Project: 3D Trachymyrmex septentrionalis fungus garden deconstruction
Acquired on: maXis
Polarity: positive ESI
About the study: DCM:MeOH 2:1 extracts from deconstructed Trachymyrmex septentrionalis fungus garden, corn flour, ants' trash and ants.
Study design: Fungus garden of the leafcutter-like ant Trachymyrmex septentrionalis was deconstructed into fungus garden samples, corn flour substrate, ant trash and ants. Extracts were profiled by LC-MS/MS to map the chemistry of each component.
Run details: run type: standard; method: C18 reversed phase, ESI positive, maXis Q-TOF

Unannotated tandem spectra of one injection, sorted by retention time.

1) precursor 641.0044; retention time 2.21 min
* 218.895/3
* 328.988/3
* 455.994/6
* 477.941/4
* 518.017/7
* 533.954/3
* 538.028/6
* 540.003/12
* 564.750/3
* 582.012/7
* 602.020/100
* 603.024/19
* 604.020/3
* 637.962/4

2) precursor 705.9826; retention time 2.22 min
* 213.069/6
* 353.948/6
* 519.988/10
* 540.005/7
* 582.009/11
* 602.019/62
* 603.020/6
* 622.023/23
* 644.006/100
* 645.019/19
* 677.991/9
* 685.986/20
* 703.997/8
* 705.981/49

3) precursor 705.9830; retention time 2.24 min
* 244.134/6
* 335.975/6
* 342.844/6
* 386.998/5
* 518.010/10
* 562.010/6
* 582.017/12
* 602.021/69
* 603.024/14
* 637.995/7
* 644.012/100
* 645.012/19
* 685.973/13
* 705.987/43

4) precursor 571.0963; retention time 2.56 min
* 204.044/2
* 226.015/7
* 279.094/3
* 293.019/21
* 294.034/2
* 301.075/100
* 302.083/18
* 303.056/4
* 303.081/6
* 362.989/2

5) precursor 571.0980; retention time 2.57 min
* 226.028/4
* 293.013/18
* 294.015/4
* 301.073/100
* 302.076/16
* 303.072/5

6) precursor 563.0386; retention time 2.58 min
* 108.044/2
* 156.013/11
* 204.044/3
* 271.034/8
* 290.010/3
* 293.015/100
* 294.016/14
* 295.013/7
* 308.978/2
* 311.025/7
* 344.999/7
* 363.010/10
* 365.006/3

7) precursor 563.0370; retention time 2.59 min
* 156.013/9
* 271.032/7
* 293.014/100
* 294.016/14
* 295.013/7
* 311.026/6
* 345.000/3
* 363.010/12

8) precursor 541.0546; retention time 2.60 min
* 108.047/11
* 116.030/2
* 156.013/100
* 157.016/5
* 158.007/4
* 177.974/2
* 271.033/47
* 272.034/4
* 273.025/4

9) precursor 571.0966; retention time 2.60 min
* 226.025/6
* 236.959/3
* 293.009/15
* 294.010/4
* 301.035/4
* 301.073/100
* 302.076/12
* 303.077/5
* 315.002/3
* 428.008/2

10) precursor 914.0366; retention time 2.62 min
* 291.249/3
* 293.015/100
* 293.163/10
* 294.016/17
* 295.013/12
* 301.076/6
* 311.028/5
* 314.994/3
* 402.855/3
* 602.026/3
* 643.945/3
* 644.005/9
* 848.894/3
* 910.311/3

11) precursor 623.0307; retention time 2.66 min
* 289.944/6
* 331.954/12
* 351.962/10
* 393.972/22
* 413.978/15
* 415.974/14
* 455.989/22
* 457.987/6
* 475.995/25
* 477.991/40
* 540.009/100
* 541.012/11
* 558.019/35
* 623.036/93

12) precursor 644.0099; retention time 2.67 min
* 269.932/10
* 290.928/13
* 393.952/9
* 394.971/19
* 517.989/15
* 523.007/10
* 582.013/15
* 582.071/10
* 583.027/9
* 602.026/100
* 603.046/29
* 617.971/10
* 637.967/18
* 639.979/13

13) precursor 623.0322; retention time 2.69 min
* 289.945/8
* 331.955/12
* 351.961/9
* 393.971/23
* 413.977/15
* 415.974/14
* 455.987/20
* 457.982/7
* 475.994/23
* 477.988/36
* 540.005/100
* 541.008/12
* 558.017/33
* 623.029/88

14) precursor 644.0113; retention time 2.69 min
* 220.936/7
* 288.946/10
* 371.964/10
* 393.974/13
* 518.000/20
* 520.001/8
* 522.015/10
* 538.022/8
* 562.026/12
* 582.023/18
* 602.022/100
* 603.019/17
* 637.990/8
* 644.014/54

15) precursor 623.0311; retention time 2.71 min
* 289.945/7
* 331.954/13
* 351.959/9
* 393.971/25
* 413.978/17
* 415.973/15
* 455.988/23
* 457.985/7
* 475.995/22
* 477.991/41
* 540.008/100
* 541.010/14
* 558.019/37
* 623.035/100

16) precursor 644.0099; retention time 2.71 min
* 125.991/8
* 309.956/8
* 351.067/6
* 371.971/8
* 455.979/9
* 517.980/8
* 521.991/6
* 541.007/6
* 582.021/17
* 602.028/100
* 603.018/11
* 639.946/7
* 639.990/10
* 644.014/63

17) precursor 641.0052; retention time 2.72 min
* 316.957/3
* 356.914/3
* 393.973/4
* 456.013/4
* 476.981/3
* 540.009/7
* 542.046/3
* 582.005/7
* 602.023/100
* 603.028/9
* 604.032/4
* 622.041/4
* 637.973/6
* 641.011/22

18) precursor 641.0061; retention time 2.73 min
* 411.902/4
* 455.988/3
* 477.974/3
* 518.019/5
* 519.043/5
* 519.987/4
* 538.033/3
* 540.004/11
* 542.005/5
* 602.024/100
* 603.036/22
* 603.123/3
* 604.035/5
* 641.013/10

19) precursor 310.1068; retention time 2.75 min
* 182.059/10
* 210.055/28
* 210.091/19
* 211.058/5
* 211.095/4
* 228.065/4
* 236.070/2
* 238.087/100
* 239.089/16
* 282.077/86
* 283.079/18
* 310.105/52

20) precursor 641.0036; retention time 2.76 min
* 162.051/3
* 306.988/3
* 333.093/3
* 383.157/4
* 455.998/3
* 517.996/6
* 540.001/7
* 582.032/9
* 591.199/3
* 601.938/4
* 602.019/100
* 603.029/21
* 622.025/3
* 640.997/9

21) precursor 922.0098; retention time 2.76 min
* 301.072/14
* 301.141/6
* 304.088/5
* 305.252/5
* 413.475/6
* 453.967/5
* 562.925/5
* 643.984/6
* 644.032/6
* 753.795/5
* 760.006/7
* 789.964/9
* 919.984/5
* 922.012/100

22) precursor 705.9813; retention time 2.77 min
* 139.013/6
* 176.040/7
* 228.083/7
* 457.966/6
* 518.027/6
* 602.029/46
* 608.037/7
* 622.054/16
* 644.013/100
* 645.004/11
* 645.050/11
* 660.993/6
* 685.982/12
* 705.979/33

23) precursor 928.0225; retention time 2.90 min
* 307.002/100
* 308.004/10
* 309.002/45
* 358.987/15
* 376.998/24
* 378.998/6
* 606.984/11
* 608.975/6
* 624.999/29
* 625.995/13
* 626.992/23
* 627.995/7
* 644.016/21
* 645.019/5

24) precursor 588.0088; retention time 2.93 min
* 156.013/12
* 285.022/12
* 287.019/4
* 307.003/100
* 308.005/7
* 325.013/3
* 358.991/3
* 377.002/7
* 378.994/3

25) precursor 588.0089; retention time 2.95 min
* 156.013/6
* 285.024/11
* 287.017/3
* 301.071/3
* 301.150/2
* 306.951/3
* 307.002/100
* 308.002/10
* 325.018/3
* 358.990/3
* 377.001/6
* 378.997/4
* 558.015/10
* 586.048/4

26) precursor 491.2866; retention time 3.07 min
* 115.087/6
* 120.085/5
* 136.078/26
* 137.078/11
* 197.041/6
* 229.155/100
* 230.028/4
* 230.159/8
* 231.158/5
* 235.144/14
* 264.980/4
* 290.988/4
* 328.213/5
* 380.886/4

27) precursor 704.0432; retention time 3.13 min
* 166.010/6
* 331.210/5
* 366.916/5
* 471.305/6
* 483.227/6
* 497.106/6
* 550.797/6
* 585.319/5
* 602.022/21
* 604.238/5
* 622.021/11
* 644.009/100
* 645.013/15
* 677.977/8

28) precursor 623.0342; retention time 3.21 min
* 289.944/8
* 331.954/12
* 351.962/9
* 393.971/24
* 413.978/15
* 415.972/14
* 455.988/19
* 457.983/7
* 475.995/25
* 477.991/39
* 540.007/100
* 541.010/11
* 558.018/34
* 623.031/89

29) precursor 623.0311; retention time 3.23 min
* 289.945/7
* 331.954/12
* 351.961/9
* 393.972/22
* 413.978/15
* 415.973/14
* 455.988/22
* 457.983/7
* 475.994/23
* 477.990/39
* 540.006/100
* 541.010/12
* 558.017/33
* 623.030/92

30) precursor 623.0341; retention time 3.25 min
* 289.944/8
* 331.954/13
* 351.960/8
* 393.970/23
* 413.977/15
* 415.972/13
* 455.989/21
* 457.985/7
* 475.994/23
* 477.990/38
* 540.007/100
* 541.009/12
* 558.017/35
* 623.034/93

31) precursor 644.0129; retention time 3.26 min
* 393.968/6
* 455.989/9
* 518.003/21
* 538.034/6
* 540.013/7
* 541.996/8
* 582.014/9
* 602.023/100
* 603.019/7
* 604.024/7
* 619.950/8
* 637.978/8
* 639.977/10
* 644.019/72

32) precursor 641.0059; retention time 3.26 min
* 265.950/3
* 373.982/3
* 393.976/4
* 497.000/3
* 518.018/3
* 538.002/3
* 540.009/3
* 562.030/5
* 582.022/6
* 602.027/100
* 603.029/15
* 622.055/4
* 637.972/4
* 641.012/28

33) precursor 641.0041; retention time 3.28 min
* 268.965/2
* 310.946/3
* 457.129/3
* 518.004/4
* 529.959/2
* 539.981/4
* 540.997/3
* 548.195/2
* 562.014/2
* 582.029/6
* 602.022/100
* 603.020/9
* 637.980/3
* 641.004/12

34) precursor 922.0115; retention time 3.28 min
* 301.154/100
* 307.092/36
* 307.953/56
* 334.925/37
* 464.681/35
* 502.084/68
* 611.083/40
* 635.843/36
* 644.005/37
* 644.050/38
* 705.979/43
* 801.649/37

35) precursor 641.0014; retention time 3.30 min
* 313.008/4
* 453.228/4
* 476.005/4
* 517.994/4
* 520.008/6
* 540.004/5
* 562.009/5
* 582.019/6
* 602.026/100
* 603.024/17
* 604.012/4
* 631.005/5
* 637.975/4
* 641.011/11

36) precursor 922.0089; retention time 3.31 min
* 289.933/4
* 296.188/4
* 297.216/5
* 301.143/25
* 303.189/4
* 483.230/4
* 496.850/4
* 516.610/6
* 565.973/4
* 578.849/4
* 677.992/5
* 790.062/4
* 860.371/4
* 922.016/100

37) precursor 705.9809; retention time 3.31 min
* 115.011/7
* 188.056/6
* 356.977/7
* 370.902/6
* 395.905/6
* 509.475/7
* 602.017/29
* 603.031/7
* 622.024/7
* 644.015/100
* 645.006/17
* 646.006/6
* 685.974/11
* 705.978/18

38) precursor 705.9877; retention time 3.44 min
* 298.083/6
* 373.940/6
* 539.998/8
* 546.522/6
* 582.013/7
* 602.022/33
* 603.033/6
* 603.080/7
* 617.995/8
* 622.033/9
* 643.887/6
* 644.013/100
* 645.008/13
* 705.980/31

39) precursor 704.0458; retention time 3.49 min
* 168.976/6
* 356.876/7
* 368.871/5
* 375.876/5
* 388.804/5
* 393.967/6
* 394.014/5
* 395.125/7
* 399.976/6
* 426.042/5
* 602.027/26
* 622.032/6
* 644.009/100
* 645.025/15

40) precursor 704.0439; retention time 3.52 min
* 172.023/7
* 210.077/7
* 276.962/7
* 308.985/8
* 319.055/6
* 431.272/8
* 478.893/6
* 557.960/6
* 582.015/11
* 602.018/28
* 644.012/100
* 645.010/29
* 645.060/7
* 659.985/10

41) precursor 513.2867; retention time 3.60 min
* 120.083/20
* 171.148/21
* 181.098/11
* 209.098/6
* 227.099/8
* 233.156/8
* 245.113/100
* 246.116/8
* 331.203/8
* 342.188/12
* 368.803/6
* 427.265/9
* 455.274/17
* 472.291/11

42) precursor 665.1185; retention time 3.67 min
* 173.133/3
* 311.084/4
* 327.198/3
* 333.072/7
* 355.045/100
* 356.045/19
* 357.049/4
* 385.039/12
* 386.075/3
* 558.012/3
* 602.029/3
* 606.575/3
* 622.020/4
* 645.109/3

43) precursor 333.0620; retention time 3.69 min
* 156.008/5
* 177.054/8
* 190.962/5
* 217.080/5
* 231.985/5
* 244.069/4
* 268.887/5
* 284.957/4
* 316.118/5
* 328.823/5
* 331.205/14
* 333.060/100

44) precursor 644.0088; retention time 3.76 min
* 123.995/8
* 319.011/15
* 393.957/9
* 455.992/9
* 466.900/8
* 494.108/8
* 517.999/13
* 582.020/24
* 599.971/10
* 602.020/100
* 603.018/19
* 637.951/9
* 637.988/10
* 644.010/65

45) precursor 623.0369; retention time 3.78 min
* 289.944/8
* 331.955/12
* 351.963/10
* 393.969/21
* 413.979/18
* 415.975/15
* 455.989/20
* 457.987/7
* 475.999/23
* 477.989/39
* 540.009/100
* 541.012/12
* 558.021/37
* 623.038/86

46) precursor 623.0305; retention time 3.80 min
* 289.937/5
* 331.947/9
* 351.955/7
* 393.966/17
* 413.973/11
* 415.966/13
* 455.980/17
* 457.975/5
* 475.989/18
* 477.984/33
* 540.001/87
* 541.004/11
* 558.012/29
* 623.029/100

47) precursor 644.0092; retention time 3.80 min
* 106.967/8
* 267.948/11
* 318.891/8
* 331.104/8
* 455.987/10
* 501.991/8
* 540.004/17
* 582.004/20
* 583.032/11
* 602.025/100
* 603.028/22
* 617.967/11
* 637.946/8
* 644.015/89

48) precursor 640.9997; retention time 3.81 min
* 176.043/3
* 185.962/3
* 285.921/3
* 366.080/6
* 395.973/3
* 400.182/3
* 455.991/4
* 517.995/4
* 540.011/6
* 541.030/5
* 577.720/3
* 582.017/6
* 602.030/100
* 603.026/28

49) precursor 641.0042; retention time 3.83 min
* 311.010/3
* 373.986/3
* 455.982/5
* 461.024/3
* 540.009/6
* 582.027/3
* 601.919/3
* 602.023/100
* 603.036/15
* 604.016/3
* 622.021/6
* 630.997/3
* 637.967/5
* 641.005/14

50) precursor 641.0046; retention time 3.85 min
* 138.986/3
* 329.962/4
* 391.032/3
* 455.989/4
* 477.995/3
* 518.011/5
* 534.935/4
* 540.018/4
* 582.010/8
* 602.024/100
* 603.024/17
* 604.037/3
* 622.032/4
* 641.005/17

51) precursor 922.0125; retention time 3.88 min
* 175.029/6
* 299.150/4
* 301.141/14
* 305.145/7
* 305.178/5
* 321.949/5
* 365.238/5
* 366.093/6
* 459.125/5
* 497.503/6
* 545.997/5
* 622.033/6
* 790.002/4
* 922.006/100

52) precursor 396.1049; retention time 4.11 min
* 169.064/15
* 182.031/6
* 204.005/10
* 204.032/51
* 205.041/7
* 220.029/100
* 221.024/7
* 222.022/9
* 233.158/8
* 239.027/7
* 267.990/11
* 294.076/8
* 331.217/8
* 396.106/10

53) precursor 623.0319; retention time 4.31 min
* 289.943/5
* 331.954/13
* 351.960/8
* 393.972/20
* 413.977/15
* 415.975/13
* 455.988/20
* 457.985/7
* 475.995/24
* 477.990/37
* 540.007/100
* 541.008/11
* 558.017/35
* 623.032/95

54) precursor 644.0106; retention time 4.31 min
* 233.130/10
* 278.191/100
* 279.195/25
* 377.010/7
* 455.972/7
* 538.020/8
* 540.015/6
* 541.996/8
* 582.016/11
* 601.970/8
* 602.024/77
* 603.027/11
* 637.974/9
* 644.015/49

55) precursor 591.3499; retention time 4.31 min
* 117.070/3
* 191.087/3
* 233.134/24
* 234.135/3
* 278.190/100
* 279.194/19

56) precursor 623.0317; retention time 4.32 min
* 289.944/6
* 331.955/10
* 351.960/9
* 393.972/22
* 413.977/13
* 415.971/13
* 455.989/20
* 457.986/7
* 475.995/21
* 477.991/38
* 540.008/99
* 541.011/13
* 558.019/34
* 623.037/100

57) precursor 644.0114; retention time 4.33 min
* 236.150/8
* 278.191/38
* 311.948/8
* 350.102/11
* 517.990/8
* 528.172/8
* 538.006/8
* 540.007/13
* 582.031/8
* 602.021/100
* 603.015/13
* 604.013/17
* 639.965/9
* 644.009/89

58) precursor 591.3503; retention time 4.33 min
* 117.074/5
* 155.089/2
* 178.077/3
* 179.082/4
* 191.085/4
* 205.105/3
* 233.131/30
* 234.133/6
* 278.190/100
* 279.192/23

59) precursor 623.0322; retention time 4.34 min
* 289.942/9
* 331.954/11
* 351.958/10
* 393.970/25
* 413.976/16
* 415.971/15
* 455.987/21
* 457.984/7
* 475.994/25
* 477.988/41
* 540.006/100
* 541.008/11
* 558.016/37
* 623.032/96

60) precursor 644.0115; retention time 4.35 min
* 132.979/7
* 247.938/7
* 278.191/11
* 393.982/8
* 397.917/6
* 455.991/12
* 518.008/16
* 562.006/7
* 582.004/8
* 601.950/6
* 602.020/100
* 603.040/13
* 615.965/8
* 644.010/56
